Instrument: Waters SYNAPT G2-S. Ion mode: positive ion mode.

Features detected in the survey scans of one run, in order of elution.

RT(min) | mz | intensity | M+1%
10.04 | 719.514 | 4.4e2 | -
10.04 | 891.673 | 4.4e2 | 84
10.04 | 601.446 | 4.2e2 | -
10.04 | 718.571 | 4.0e2 | -
10.04 | 682.634 | 3.9e2 | -
10.04 | 867.685 | 3.8e2 | -
10.04 | 895.710 | 3.7e2 | -
10.04 | 795.607 | 3.6e2 | -
10.04 | 819.668 | 3.4e2 | -
10.06 | 732.510 | 1.0e3 | -
10.06 | 919.712 | 5.4e2 | -
10.06 | 703.490 | 4.0e2 | -
10.06 | 748.546 | 3.8e2 | -
10.06 | 815.596 | 3.6e2 | -
10.08 | 443.256 | 5.2e2 | -
10.08 | 638.490 | 4.7e2 | -
10.08 | 187.126 | 3.8e2 | -
10.08 | 567.390 | 3.5e2 | -
10.10 | 453.441 | 5.2e2 | -
10.10 | 693.525 | 4.7e2 | -
10.10 | 720.531 | 4.6e2 | -
10.11 | 598.628 | 4.6e3 | 49
10.11 | 311.295 | 9.6e2 | -
10.11 | 605.393 | 4.4e2 | -
10.11 | 812.590 | 3.6e2 | -
10.13 | 621.373 | 1.3e3 | 39
10.13 | 506.317 | 7.0e2 | -
10.13 | 605.400 | 4.5e2 | -
10.13 | 627.429 | 3.6e2 | -
10.13 | 635.490 | 3.6e2 | -
10.15 | 312.363 | 3.7e2 | -
10.16 | 1008.793 | 5.8e2 | 55
10.16 | 789.606 | 3.5e2 | -
10.16 | 908.693 | 3.5e2 | -
10.18 | 493.349 | 8.7e2 | -
10.18 | 719.523 | 7.3e2 | -
10.18 | 797.742 | 3.6e2 | -
10.20 | 338.341 | 3.3e3 | -
10.20 | 593.418 | 4.3e2 | -
10.20 | 578.459 | 3.9e2 | -
10.22 | 577.446 | 3.0e3 | 58
10.22 | 514.534 | 9.5e2 | -
10.22 | 568.931 | 7.6e2 | 83
10.22 | 841.667 | 6.3e2 | -
10.22 | 919.700 | 4.4e2 | -
10.22 | 523.600 | 3.7e2 | -
10.24 | 565.386 | 1.8e3 | -
10.24 | 538.359 | 9.7e2 | -
10.24 | 677.509 | 6.4e2 | 45
10.24 | 789.618 | 5.5e2 | -
10.24 | 677.475 | 5.2e2 | -
10.24 | 732.521 | 5.0e2 | -
10.24 | 775.617 | 5.0e2 | -
10.24 | 683.513 | 5.0e2 | -
10.24 | 834.751 | 4.7e2 | -
10.24 | 335.127 | 3.6e2 | -
10.26 | 484.254 | 3.6e2 | -
10.26 | 418.264 | 3.5e2 | -
10.26 | 313.186 | 3.5e2 | -
10.28 | 725.519 | 4.8e3 | 71
10.28 | 512.356 | 6.8e2 | -
10.28 | 621.355 | 3.8e2 | -
10.28 | 526.429 | 3.8e2 | -
10.28 | 781.579 | 3.5e2 | -
10.30 | 703.506 | 6.4e3 | 63
10.30 | 701.436 | 7.1e2 | -
10.30 | 675.515 | 4.4e2 | -
10.30 | 771.567 | 3.6e2 | -
10.31 | 681.494 | 7.8e3 | 64
10.31 | 473.399 | 2.0e3 | 35
10.31 | 511.355 | 1.9e3 | 27
10.31 | 533.312 | 6.8e2 | -
10.31 | 312.327 | 6.1e2 | -
10.31 | 490.427 | 4.2e2 | -
10.33 | 659.479 | 8.3e3 | 80
10.33 | 720.520 | 4.6e2 | -
10.35 | 171.150 | 7.4e2 | -
10.35 | 701.528 | 5.1e2 | -
10.35 | 691.492 | 5.0e2 | 49
10.35 | 577.333 | 4.7e2 | 49
10.36 | 420.344 | 1.5e3 | 32
10.36 | 436.320 | 9.8e2 | -
10.36 | 684.577 | 4.3e2 | -
10.36 | 838.650 | 3.5e2 | -
10.38 | 458.275 | 3.6e3 | -
10.38 | 859.604 | 1.3e3 | -
10.38 | 875.576 | 7.4e2 | 67
10.38 | 815.644 | 5.0e2 | -
10.38 | 607.438 | 4.9e2 | -
10.38 | 803.654 | 4.6e2 | -
10.38 | 658.511 | 4.3e2 | -
10.38 | 402.241 | 4.2e2 | -
10.38 | 1090.876 | 3.6e2 | -
10.40 | 459.272 | 1.0e3 | -
10.40 | 523.340 | 7.4e2 | -
10.40 | 682.508 | 7.2e2 | -
10.40 | 843.698 | 6.8e2 | -
10.40 | 816.658 | 4.7e2 | -
10.40 | 467.456 | 3.9e2 | -
10.40 | 561.361 | 3.8e2 | -
10.42 | 337.106 | 3.5e2 | -
10.42 | 291.142 | 3.4e2 | -
10.43 | 860.613 | 8.0e2 | -
10.43 | 566.393 | 3.4e2 | -
10.45 | 540.902 | 2.5e3 | 55
10.45 | 280.097 | 5.7e2 | -
10.45 | 875.588 | 5.0e2 | -
10.45 | 649.411 | 4.4e2 | -
10.45 | 1002.724 | 4.3e2 | -
10.47 | 527.402 | 7.1e3 | 69
10.47 | 518.889 | 4.3e3 | -
10.47 | 407.336 | 3.9e2 | -
10.47 | 787.620 | 3.8e2 | -
10.48 | 505.389 | 5.2e3 | -
10.48 | 496.875 | 2.9e3 | -
10.48 | 606.467 | 2.8e3 | 67
10.48 | 459.278 | 1.1e3 | -
10.48 | 1046.755 | 5.4e2 | -
10.48 | 727.534 | 4.8e2 | -
10.48 | 645.454 | 4.2e2 | -
10.48 | 731.522 | 3.7e2 | -
10.48 | 855.687 | 3.6e2 | -
10.48 | 723.627 | 3.4e2 | -
10.48 | 656.585 | 3.4e2 | -
10.51 | 948.719 | 3.2e3 | -
10.51 | 475.365 | 1.9e3 | -
10.51 | 1002.730 | 1.4e3 | 36
10.51 | 419.316 | 1.1e3 | -
10.51 | 544.455 | 8.8e2 | 32
10.51 | 829.665 | 8.4e2 | -
10.51 | 808.738 | 8.3e2 | -
10.51 | 275.165 | 8.2e2 | -
10.51 | 597.954 | 6.5e2 | -
10.51 | 557.407 | 5.1e2 | -
10.51 | 787.673 | 5.0e2 | -
10.51 | 460.273 | 4.8e2 | -
10.51 | 388.394 | 4.6e2 | -
10.51 | 950.726 | 4.5e2 | -
10.51 | 813.599 | 4.4e2 | -
10.51 | 806.721 | 4.0e2 | -
10.51 | 683.517 | 3.6e2 | -
10.53 | 904.692 | 4.3e3 | 54
10.53 | 958.705 | 3.0e3 | 55
10.53 | 466.534 | 1.2e3 | -
10.53 | 445.268 | 5.9e2 | -
10.53 | 864.677 | 4.7e2 | -
10.53 | 512.382 | 4.2e2 | -
10.53 | 577.431 | 4.1e2 | -
10.55 | 685.198 | 9.7e2 | -
10.55 | 796.744 | 5.2e2 | -
10.55 | 891.668 | 4.4e2 | -
10.55 | 363.309 | 4.1e2 | -
10.56 | 860.666 | 4.2e3 | 50
10.56 | 898.777 | 4.5e2 | -
10.56 | 448.377 | 4.1e2 | -
10.58 | 816.639 | 4.0e3 | 48
10.58 | 447.404 | 1.3e3 | 36
10.58 | 817.630 | 6.4e2 | -
10.58 | 794.719 | 6.2e2 | -
10.58 | 215.126 | 4.8e2 | -
10.58 | 516.431 | 4.3e2 | -
10.58 | 700.571 | 3.7e2 | -
10.60 | 914.677 | 4.7e3 | 62
10.60 | 816.653 | 1.0e3 | -
10.60 | 520.409 | 4.2e2 | -
10.60 | 895.722 | 3.9e2 | -
10.60 | 700.518 | 3.4e2 | -
10.62 | 772.614 | 3.5e3 | 39
10.62 | 728.593 | 1.7e3 | -
10.62 | 935.611 | 6.5e2 | 44
10.62 | 861.613 | 4.7e2 | -
10.62 | 483.221 | 4.4e2 | -
10.62 | 921.720 | 4.4e2 | -
10.62 | 860.599 | 4.1e2 | -
10.63 | 728.587 | 3.3e3 | 39
10.63 | 434.360 | 6.0e2 | -
10.63 | 775.619 | 4.1e2 | -
10.63 | 811.593 | 3.6e2 | -
10.65 | 870.650 | 8.4e3 | 46
10.65 | 684.203 | 2.8e3 | 57
10.65 | 685.567 | 9.4e2 | -
10.65 | 462.291 | 8.3e2 | -
10.65 | 677.510 | 6.2e2 | -
10.65 | 935.601 | 5.0e2 | 57
10.65 | 804.661 | 5.0e2 | -
10.65 | 747.553 | 4.7e2 | -
10.65 | 959.693 | 4.0e2 | -
10.65 | 552.635 | 3.7e2 | -
10.67 | 870.651 | 7.6e3 | 50
10.67 | 445.264 | 8.8e2 | -
10.67 | 891.582 | 8.7e2 | -
10.67 | 822.748 | 8.5e2 | -
10.67 | 705.498 | 7.5e2 | -
10.67 | 790.640 | 4.5e2 | -
10.67 | 663.422 | 4.4e2 | -
10.67 | 661.535 | 3.8e2 | -
10.67 | 421.351 | 3.5e2 | -
10.68 | 640.535 | 2.0e3 | 38
10.68 | 522.601 | 5.9e2 | -
10.68 | 831.578 | 5.1e2 | -
